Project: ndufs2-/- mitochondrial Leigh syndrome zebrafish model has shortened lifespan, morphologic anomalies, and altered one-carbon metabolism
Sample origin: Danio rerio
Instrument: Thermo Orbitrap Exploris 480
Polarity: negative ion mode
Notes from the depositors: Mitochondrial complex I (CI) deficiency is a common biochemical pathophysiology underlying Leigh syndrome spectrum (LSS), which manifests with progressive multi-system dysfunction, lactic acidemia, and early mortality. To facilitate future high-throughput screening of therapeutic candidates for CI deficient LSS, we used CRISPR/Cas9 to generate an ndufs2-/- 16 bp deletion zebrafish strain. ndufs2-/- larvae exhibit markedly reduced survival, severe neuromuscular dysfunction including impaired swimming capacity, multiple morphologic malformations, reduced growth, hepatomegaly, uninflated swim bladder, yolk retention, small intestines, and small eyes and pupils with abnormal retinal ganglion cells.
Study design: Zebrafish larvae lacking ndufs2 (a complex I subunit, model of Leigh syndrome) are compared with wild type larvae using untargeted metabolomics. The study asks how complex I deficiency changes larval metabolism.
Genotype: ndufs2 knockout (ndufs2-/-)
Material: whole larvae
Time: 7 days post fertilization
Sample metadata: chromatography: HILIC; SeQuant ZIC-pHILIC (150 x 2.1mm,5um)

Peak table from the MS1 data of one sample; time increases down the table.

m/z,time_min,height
663.156,8.39,1.0e6
547.122,8.39,4.2e5
268.087,8.39,2.9e5
250.040,8.39,2.6e5
429.059,8.39,2.2e5
367.075,8.39,2.0e5
323.029,8.39,1.9e5
685.138,8.39,1.7e5
330.079,8.39,1.7e5
341.074,8.39,1.4e5
839.211,8.39,1.4e5
298.248,8.39,1.4e5
231.063,8.42,1.8e6
218.067,8.42,1.5e6
428.027,8.42,1.4e6
287.040,8.42,1.1e6
487.101,8.42,8.6e5
257.051,8.42,8.0e5
259.058,8.42,5.2e5
275.089,8.42,3.9e5
143.035,8.42,3.8e5
175.050,8.42,3.2e5
133.039,8.42,3.1e5
285.271,8.42,2.9e5
175.051,8.42,1.9e5
194.906,8.42,1.8e5
157.037,8.42,1.7e5
445.053,8.42,1.6e5
144.031,8.42,1.6e5
96.976,8.42,1.5e5
188.963,8.44,1.1e6
471.075,8.44,8.7e5
263.010,8.44,6.2e5
164.012,8.44,6.2e5
266.941,8.44,5.1e5
328.997,8.44,4.8e5
229.083,8.44,4.5e5
347.007,8.44,3.9e5
274.105,8.44,3.9e5
487.049,8.44,3.2e5
